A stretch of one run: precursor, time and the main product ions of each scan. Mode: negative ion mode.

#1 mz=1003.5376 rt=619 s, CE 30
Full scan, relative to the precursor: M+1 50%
772.241, 100.00
677.968, 87.55
459.214, 74.90
343.161, 72.17
802.388, 71.78
378.361, 68.07
694.685, 67.68
376.846, 66.60
89.042, 57.42
144.970, 57.03

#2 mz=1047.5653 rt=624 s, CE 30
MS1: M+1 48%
1044.316, 100.00
772.642, 87.01
834.492, 74.66
713.052, 74.17
489.477, 73.73
289.961, 73.63

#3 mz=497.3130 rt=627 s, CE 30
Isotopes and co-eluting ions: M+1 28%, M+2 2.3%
497.315, 100.00
451.310, 22.62
412.445, 9.15
339.190, 8.25

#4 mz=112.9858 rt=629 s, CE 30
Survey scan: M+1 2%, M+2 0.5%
71.889, 100.00
98.297, 94.38
58.365, 90.43
106.353, 90.38
56.446, 79.05

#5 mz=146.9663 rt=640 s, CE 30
61.988, 100.00
102.949, 11.52
87.925, 3.86
123.946, 3.00
58.959, 1.79

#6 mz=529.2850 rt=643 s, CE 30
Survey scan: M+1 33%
529.285, 100.00
96.960, 24.55
67.882, 7.79
67.911, 4.86
61.988, 4.05
67.887, 3.81
67.914, 3.09
67.908, 2.01
433.870, 1.65
67.917, 1.62
228.009, 1.54

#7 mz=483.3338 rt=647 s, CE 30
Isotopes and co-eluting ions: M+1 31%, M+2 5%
483.335, 100.00
68.101, 28.81
96.960, 9.51

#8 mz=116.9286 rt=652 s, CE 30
105.349, 100.00
57.359, 91.46
88.681, 90.48

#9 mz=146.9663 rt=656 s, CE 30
61.988, 100.00
102.949, 11.49
87.925, 5.43
123.947, 2.39
126.966, 1.67
84.973, 1.63
130.067, 1.50

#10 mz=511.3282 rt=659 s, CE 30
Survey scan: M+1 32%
511.332, 100.00
120.012, 53.52
465.323, 51.51
407.282, 21.66
96.960, 18.87
368.190, 13.40
65.009, 7.56
445.379, 7.25
197.795, 6.81
235.910, 6.63
50.913, 6.59

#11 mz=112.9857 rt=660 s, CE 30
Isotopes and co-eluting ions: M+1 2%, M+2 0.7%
88.838, 100.00
83.542, 96.92
51.412, 84.77
52.261, 84.03
53.182, 77.00

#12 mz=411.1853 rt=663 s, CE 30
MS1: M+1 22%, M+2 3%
411.185, 100.00
96.960, 63.38
79.958, 0.72

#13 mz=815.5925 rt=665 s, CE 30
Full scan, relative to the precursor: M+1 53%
407.280, 100.00
408.284, 14.17
815.592, 2.22

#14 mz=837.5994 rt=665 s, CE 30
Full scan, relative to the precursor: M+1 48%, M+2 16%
837.599, 100.00
407.281, 89.01
408.284, 16.15
93.066, 4.57
363.292, 3.18
447.277, 3.13
429.263, 2.54
427.249, 2.25
343.265, 1.85
772.718, 1.68
93.059, 1.54
345.284, 1.18
327.271, 1.17
407.236, 1.10
325.256, 1.05
779.161, 0.91

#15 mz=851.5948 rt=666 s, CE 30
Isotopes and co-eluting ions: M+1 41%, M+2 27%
443.257, 100.00
407.283, 21.58
444.260, 17.36
606.629, 9.99
545.629, 7.18

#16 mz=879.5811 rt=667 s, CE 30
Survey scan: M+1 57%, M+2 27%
471.242, 100.00
96.960, 18.26
472.246, 17.38
61.989, 1.98
67.989, 1.66
67.993, 1.32

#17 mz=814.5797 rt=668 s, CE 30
407.281, 100.00

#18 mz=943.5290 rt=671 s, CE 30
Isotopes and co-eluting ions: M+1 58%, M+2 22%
471.242, 100.00
96.960, 16.28
472.246, 12.83
551.199, 4.10
471.187, 1.57
419.140, 1.06

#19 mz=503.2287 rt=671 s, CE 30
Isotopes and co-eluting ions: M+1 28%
503.225, 100.00
111.009, 29.15
407.280, 28.74
237.829, 22.62
310.003, 22.34
81.959, 20.89
232.964, 20.19
309.964, 20.07

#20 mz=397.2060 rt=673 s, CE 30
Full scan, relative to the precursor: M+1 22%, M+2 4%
397.207, 100.00
96.960, 55.42
67.937, 4.43
268.242, 0.65
161.079, 0.61

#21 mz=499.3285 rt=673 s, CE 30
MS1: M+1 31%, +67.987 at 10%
223.057, 100.00
451.535, 95.39
457.016, 74.59
85.091, 67.63
488.512, 63.57
255.227, 61.81

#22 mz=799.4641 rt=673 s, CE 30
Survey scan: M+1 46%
799.464, 100.00
342.220, 6.29
463.310, 5.35
764.353, 5.34
630.366, 4.86
118.105, 4.75
509.058, 4.50
65.930, 4.44
104.926, 4.29
64.088, 3.79

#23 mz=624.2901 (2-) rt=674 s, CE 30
601.289, 100.00
601.791, 43.66
772.698, 41.72
1210.980, 37.29
1135.999, 31.68
762.478, 29.85
1193.449, 29.51
1203.593, 28.88
382.287, 28.51
97.442, 28.12
477.703, 26.62
500.306, 26.23
193.285, 25.94
109.505, 21.63

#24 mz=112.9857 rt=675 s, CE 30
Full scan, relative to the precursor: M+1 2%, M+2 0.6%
97.438, 100.00
67.968, 88.43
67.972, 79.69
53.201, 23.85

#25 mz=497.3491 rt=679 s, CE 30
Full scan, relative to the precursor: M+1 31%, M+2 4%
421.293, 100.00
192.207, 82.50
226.179, 82.04
196.765, 79.00
74.032, 78.38
78.959, 75.82
89.936, 69.60
129.150, 66.64
383.854, 62.21
73.925, 59.53

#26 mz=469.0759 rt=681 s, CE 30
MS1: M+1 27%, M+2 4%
121.030, 100.00
401.088, 87.40
313.072, 53.08
96.960, 33.84
469.078, 11.25
357.062, 10.45
225.056, 10.09
379.044, 6.95
402.093, 6.23
67.963, 5.91
181.066, 4.64
423.276, 4.44
314.075, 4.35
61.988, 3.30
67.959, 2.97
122.033, 2.58
401.143, 2.17
353.063, 1.83
75.055, 1.27
59.914, 1.12
188.012, 1.09

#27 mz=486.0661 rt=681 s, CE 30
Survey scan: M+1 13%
96.960, 100.00
61.988, 94.48
486.066, 48.90
121.030, 36.21
401.088, 25.15
313.071, 19.32
225.056, 5.02
357.065, 3.63
402.092, 3.50
54.009, 3.03
181.066, 2.78
265.974, 2.53
442.095, 2.39
220.258, 2.37
126.856, 2.34
96.878, 2.19
88.061, 2.17

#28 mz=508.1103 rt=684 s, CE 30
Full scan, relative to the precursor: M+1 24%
61.988, 100.00
96.960, 15.25
379.046, 5.57
78.959, 4.64
475.732, 3.34
104.979, 3.20
140.012, 3.17
212.270, 2.91
150.117, 2.90
315.099, 2.77
343.226, 2.74
56.957, 2.62
60.053, 2.60

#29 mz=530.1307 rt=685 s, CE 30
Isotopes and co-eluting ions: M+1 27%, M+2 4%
84.009, 100.00
67.885, 93.55
96.960, 37.99
67.881, 32.47
61.989, 31.74
372.040, 15.53
430.466, 14.47
169.915, 14.37
297.141, 13.79

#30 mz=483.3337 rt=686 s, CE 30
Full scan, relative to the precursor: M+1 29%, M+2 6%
483.340, 100.00
67.912, 21.90
67.916, 21.40
96.960, 5.49
157.879, 5.46
83.936, 4.66

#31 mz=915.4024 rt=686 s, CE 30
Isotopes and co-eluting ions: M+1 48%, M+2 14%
469.227, 100.00
96.960, 39.36
470.230, 13.26
69.085, 4.02
469.159, 3.16
469.297, 2.44
772.695, 2.32
508.887, 1.98
489.474, 1.67
130.080, 1.58
461.785, 1.47
90.972, 1.40
234.220, 1.37
179.220, 1.30
145.922, 1.28

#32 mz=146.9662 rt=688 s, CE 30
61.988, 100.00
102.949, 13.55
87.925, 3.48
123.946, 2.25
58.959, 1.82
90.934, 1.54

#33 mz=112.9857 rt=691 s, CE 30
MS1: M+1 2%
96.044, 100.00
50.128, 99.76
79.783, 88.38
65.717, 88.28
70.858, 87.89
73.572, 86.72
98.829, 84.96

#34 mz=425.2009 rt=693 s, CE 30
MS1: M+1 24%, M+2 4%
425.201, 100.00
96.960, 73.63

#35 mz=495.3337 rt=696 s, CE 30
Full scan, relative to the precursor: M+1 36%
495.337, 100.00
67.885, 78.66
67.881, 41.26
96.960, 29.57
449.331, 17.93
421.264, 17.80
450.268, 16.10
63.077, 13.83

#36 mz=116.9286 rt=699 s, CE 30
97.437, 100.00
97.444, 41.65
53.056, 22.60
63.028, 22.06

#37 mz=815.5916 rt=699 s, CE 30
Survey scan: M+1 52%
407.280, 100.00
408.284, 15.43
815.592, 4.22
67.950, 2.68

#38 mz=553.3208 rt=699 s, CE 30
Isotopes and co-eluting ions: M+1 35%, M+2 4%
553.321, 100.00
96.960, 5.36
507.206, 0.92

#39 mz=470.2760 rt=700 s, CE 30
96.960, 100.00
61.988, 10.46
59.014, 5.55
98.956, 1.47
448.716, 1.08
457.017, 1.08
77.085, 1.06
204.128, 1.04

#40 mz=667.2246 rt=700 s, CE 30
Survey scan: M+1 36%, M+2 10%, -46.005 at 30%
434.366, 100.00
189.958, 93.46
375.979, 86.72
232.860, 82.52
333.383, 82.28
131.078, 79.30

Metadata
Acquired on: Thermo Scientific Q Exactive Plus
